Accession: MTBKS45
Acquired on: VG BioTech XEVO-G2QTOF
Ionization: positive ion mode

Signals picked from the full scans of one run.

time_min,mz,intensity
5.47,199.988,3.4e2
5.47,597.117,3.3e2
5.47,163.113,5.2e2
5.47,560.228,3.7e2
5.47,133.105,3.2e2
5.48,481.207,3.0e2
5.48,199.990,3.0e2
5.48,182.984,4.7e2
5.48,507.186,4.6e2
5.48,171.992,2.9e2
5.49,581.166,5.8e2
5.49,199.988,3.2e2
5.49,560.244,3.6e2
5.49,403.179,3.7e2
5.50,596.116,4.4e2
5.50,192.149,3.0e2
5.51,421.191,3.8e2
5.51,184.985,2.8e2
5.52,159.965,3.2e2
5.52,109.024,2.7e2
5.53,171.994,3.7e2
5.53,525.202,5.1e2
5.53,199.987,4.5e2
5.54,130.969,4.6e2
5.54,154.991,4.0e2
5.55,184.990,2.7e2
5.55,207.140,3.9e2
5.55,158.003,5.0e2
5.55,169.978,3.1e2
5.56,113.963,3.8e2
5.57,199.990,3.2e2
5.58,128.951,4.7e2
5.58,559.196,5.5e2
5.60,159.967,3.0e2
5.60,169.978,3.3e2
5.60,199.988,3.6e2
5.62,182.986,5.5e2
5.63,171.992,3.4e2
5.63,182.987,4.1e2
5.63,171.148,3.3e2
5.64,171.996,3.0e2
5.64,137.987,3.0e2
5.64,146.064,3.9e2
5.66,191.144,5.5e2
5.66,128.952,4.0e2
5.67,179.108,3.9e2
5.67,279.092,2.7e2
5.67,179.105,4.1e2
5.67,141.959,6.3e2
5.67,110.521,2.9e2
5.68,191.148,2.8e2
5.69,663.258,3.0e2
5.69,176.971,3.1e2
5.70,171.147,3.5e2
5.70,128.949,4.6e2
5.70,158.001,3.7e2
5.71,137.989,3.6e2
5.71,199.988,3.8e2
5.71,111.520,3.5e2
5.72,171.994,3.4e2
5.73,137.986,3.5e2
5.73,141.958,4.4e2
5.74,159.966,3.0e2
5.74,171.993,3.9e2
5.75,110.521,3.6e2
5.75,130.009,2.9e2
5.75,184.985,2.8e2
5.76,169.978,3.5e2
5.78,181.127,2.8e2
5.78,128.948,3.1e2
5.79,182.988,3.8e2
5.79,113.966,2.7e2
5.80,199.987,3.7e2
5.80,159.964,3.0e2
5.81,137.988,3.0e2
5.81,128.952,3.9e2
5.81,182.983,4.1e2
5.81,128.949,3.8e2
5.81,199.984,3.0e2
5.82,113.963,3.5e2
5.82,154.989,3.7e2
5.83,141.959,4.8e2
5.83,199.986,3.3e2
5.83,156.965,2.8e2
5.83,171.152,3.1e2
5.84,141.959,4.8e2
5.84,171.147,3.0e2
5.85,182.986,5.3e2
5.85,182.983,3.8e2
5.87,182.983,4.7e2
5.88,158.005,3.2e2
5.88,207.065,3.1e2
5.88,279.092,2.8e2
5.88,159.966,3.5e2
5.88,111.520,2.9e2
5.88,184.989,3.1e2
5.89,207.069,4.3e2
5.91,182.983,2.7e2
5.91,158.003,4.9e2
5.91,128.950,4.2e2
5.91,207.063,3.7e2
5.92,176.971,3.2e2
5.92,158.000,3.6e2
5.94,207.067,2.7e2
5.94,154.989,5.8e2
5.94,158.001,4.1e2
5.95,159.966,2.8e2
5.95,171.990,2.9e2
5.95,199.984,3.8e2
5.95,139.987,2.8e2
5.95,184.984,3.9e2
5.96,158.003,4.2e2
5.96,141.956,3.5e2
5.97,182.985,5.8e2
5.97,171.993,3.8e2
5.98,158.000,3.5e2
5.98,184.985,3.1e2
5.98,156.967,3.2e2
5.99,169.978,3.6e2
6.00,176.971,2.8e2
6.00,111.521,3.3e2
6.00,184.982,3.2e2
6.02,128.951,4.7e2
6.03,159.964,2.9e2
6.04,137.988,3.0e2
6.04,156.967,2.7e2
6.05,199.990,3.5e2
6.05,141.957,3.7e2
6.05,159.962,3.1e2
6.05,158.001,3.2e2
6.06,171.148,3.5e2
6.07,182.985,5.3e2
6.08,171.148,3.4e2
6.08,171.990,2.9e2
6.10,128.951,4.6e2
6.10,113.963,2.8e2
6.10,215.105,2.8e2
6.10,184.985,3.3e2
6.10,169.978,3.5e2
6.10,154.993,5.3e2
6.11,130.008,3.0e2
6.11,158.001,5.0e2
6.12,182.985,5.6e2
6.12,111.520,2.8e2
6.12,159.965,2.8e2
6.13,169.977,3.5e2
6.15,199.987,4.4e2
6.15,154.990,3.7e2
6.15,171.997,3.0e2
6.16,141.958,5.4e2
6.17,158.004,4.7e2
6.19,159.967,3.2e2
6.19,154.990,3.6e2
6.19,111.520,2.7e2
6.19,171.992,4.3e2
6.20,169.976,3.8e2
6.20,163.038,6.2e2
6.20,159.961,3.2e2
6.21,156.966,2.8e2
6.21,141.955,2.8e2
6.22,137.987,3.3e2
6.23,130.005,3.8e2
6.23,169.979,3.6e2
6.24,113.965,3.1e2
6.24,158.003,3.9e2
6.25,110.521,2.7e2
6.25,128.950,4.3e2
6.25,182.985,5.9e2
6.26,199.988,5.5e2
6.26,158.005,5.0e2
6.26,110.519,3.0e2
6.26,154.991,3.8e2
6.27,171.995,3.9e2
6.27,184.985,3.8e2
6.28,154.989,4.6e2
6.28,111.521,3.4e2
6.28,171.993,3.6e2
6.30,182.982,2.9e2
6.31,110.521,3.4e2
6.31,226.182,4.5e2
6.31,199.987,3.8e2
6.31,171.149,3.1e2
6.33,156.966,3.6e2
6.33,113.964,3.6e2
6.33,171.993,3.8e2
6.33,112.519,2.7e2
6.35,130.010,3.2e2
6.36,199.986,6.5e2
6.36,154.990,5.0e2
6.36,113.965,3.2e2
6.36,130.008,2.8e2
6.37,171.992,3.1e2
6.37,154.993,3.1e2
6.38,159.965,3.0e2
6.38,158.003,3.8e2
6.38,156.966,3.3e2
6.39,169.978,3.5e2
6.39,157.999,3.4e2
6.41,184.985,3.6e2
6.41,158.006,2.9e2
6.42,199.991,4.0e2
6.42,113.964,3.5e2
6.42,156.965,3.2e2
6.42,159.965,2.9e2
6.43,128.951,4.7e2
6.43,158.006,3.6e2
6.44,137.989,3.2e2
6.44,111.522,3.6e2
6.44,182.984,5.2e2
6.45,169.978,3.7e2
6.46,158.003,4.2e2
6.46,199.988,4.3e2
6.46,184.986,3.0e2
6.46,113.964,3.4e2
6.47,139.988,2.9e2
6.47,154.991,4.0e2
6.47,174.129,2.7e2
6.48,111.520,4.2e2
6.48,199.986,5.5e2
6.49,171.994,3.5e2
6.49,158.005,4.2e2
6.51,159.968,4.7e2
6.51,199.990,3.5e2
6.51,130.009,3.3e2
6.52,141.959,6.0e2
6.52,171.993,3.9e2
6.53,158.004,3.9e2
6.53,111.522,3.9e2
6.54,130.008,2.9e2
6.55,154.990,4.0e2
6.55,111.523,3.7e2
6.55,159.964,3.4e2
6.55,171.148,3.4e2
6.56,158.003,3.7e2
6.57,137.988,3.4e2
6.58,171.992,3.7e2
6.59,279.098,2.7e2
6.59,110.523,3.2e2
6.59,111.521,2.9e2
6.60,128.950,5.2e2
6.60,158.003,3.6e2
6.60,184.983,3.1e2
6.60,113.015,3.0e2
6.61,113.963,4.4e2
6.61,130.009,3.0e2
6.61,184.988,5.0e2
6.62,199.988,4.1e2
6.62,110.520,3.1e2
6.62,141.959,5.6e2
6.62,111.523,2.9e2
6.63,182.986,5.5e2
6.64,137.988,4.4e2
6.64,158.003,4.5e2
6.64,154.991,3.7e2
6.64,156.967,3.4e2
6.64,111.521,3.4e2
6.64,184.986,5.0e2
6.65,171.994,3.5e2
6.66,182.985,5.1e2
6.66,141.962,5.6e2
6.67,182.989,5.6e2
6.67,171.993,4.6e2
6.67,111.523,3.0e2
6.68,159.967,3.1e2
6.68,199.991,4.0e2
6.68,171.147,2.7e2
6.68,169.978,4.4e2
6.69,128.953,5.6e2
6.70,159.964,2.9e2
6.70,110.521,3.4e2
6.71,154.989,3.7e2
6.71,182.983,5.5e2
6.71,184.987,3.9e2
6.71,111.521,2.8e2
6.71,171.992,3.3e2
6.72,171.150,3.0e2
6.72,128.951,4.4e2
6.72,137.989,3.6e2
6.73,113.965,3.8e2
6.73,139.989,2.8e2
6.73,199.986,2.8e2
6.73,159.964,2.7e2
6.74,159.969,3.3e2
6.74,154.993,3.6e2
6.74,199.990,3.2e2
6.74,113.964,3.0e2
6.75,182.987,5.4e2
6.75,184.987,4.3e2
6.75,111.521,4.1e2
6.76,158.003,4.3e2
6.76,159.966,3.4e2
6.77,137.987,2.8e2
6.77,182.988,5.4e2
6.77,169.978,3.3e2
6.77,159.970,3.1e2
6.78,141.962,4.0e2
6.78,199.990,5.1e2
6.78,130.008,3.2e2
6.79,111.520,4.6e2
6.79,171.149,2.9e2
6.80,176.974,2.7e2
6.80,184.986,5.5e2
6.80,171.996,3.4e2
6.81,171.993,3.4e2
6.82,182.985,6.3e2
6.82,169.977,3.8e2
6.82,110.523,3.7e2
6.83,110.520,3.8e2
6.83,279.091,2.7e2
6.84,169.979,3.4e2
6.84,176.974,3.4e2
6.84,154.992,4.6e2
6.85,156.969,4.1e2
6.85,182.989,4.0e2
6.85,171.994,2.8e2
6.86,184.989,3.3e2
6.86,171.992,3.4e2
6.87,130.963,6.2e2
6.88,335.065,3.4e2
6.88,482.222,3.1e2
6.88,126.973,2.9e2
6.88,127.039,2.9e2
6.89,317.055,3.3e2
6.89,130.970,4.2e2
6.89,159.968,3.6e2
6.89,199.985,2.8e2
6.90,335.063,3.8e2
6.90,137.987,3.1e2
6.90,139.989,2.9e2
6.90,236.939,2.8e2
6.91,184.986,3.6e2
6.92,158.003,4.2e2
6.92,113.964,3.4e2
6.94,113.016,3.5e2
6.94,199.987,4.2e2
6.94,159.964,3.2e2
6.94,184.986,4.3e2
6.94,154.990,3.7e2
6.95,182.985,4.9e2
6.95,199.989,4.5e2
6.95,141.960,4.3e2
6.95,111.522,3.6e2
6.95,182.984,4.4e2
6.95,113.964,4.1e2
6.96,169.978,4.6e2
6.97,128.952,5.0e2
6.98,154.993,3.2e2
6.98,139.988,2.9e2
6.98,111.524,2.7e2
6.99,169.973,3.1e2
7.01,154.990,3.2e2
7.01,110.521,3.1e2
7.01,171.149,2.8e2
7.01,184.986,4.0e2
7.01,156.965,2.8e2
7.02,154.991,4.1e2
7.03,184.984,4.0e2
7.03,141.959,5.4e2
7.04,111.525,3.0e2
7.05,158.007,3.0e2
7.05,137.987,3.0e2
7.05,171.993,3.6e2
7.06,154.990,3.4e2
7.06,112.519,4.0e2
7.07,184.986,4.4e2
7.07,228.195,6.6e2
7.07,199.989,4.0e2
7.08,159.964,3.3e2
7.08,158.002,4.6e2
7.09,171.149,3.2e2
7.10,182.966,3.0e2
7.10,111.521,4.5e2
7.11,130.008,2.8e2
7.11,139.988,3.2e2
7.12,159.967,2.8e2
7.13,184.985,5.0e2
7.13,137.989,3.9e2
7.13,130.006,2.7e2
7.13,113.964,3.6e2
7.13,228.195,5.5e2
7.13,199.989,4.0e2
7.14,182.990,4.1e2
7.14,110.520,3.0e2
7.14,234.100,2.9e2
7.14,181.123,3.1e2
7.15,169.976,3.5e2
7.15,154.991,4.8e2
7.15,159.966,3.3e2
7.17,199.987,3.8e2
7.17,241.887,2.8e2
7.18,171.993,3.5e2
7.18,113.965,3.4e2
7.18,111.523,3.1e2
7.18,288.292,3.0e2
7.18,158.005,3.4e2
7.20,110.522,3.4e2
7.20,186.983,2.8e2
7.21,113.016,2.8e2
7.21,128.951,6.1e2
7.21,184.987,4.8e2
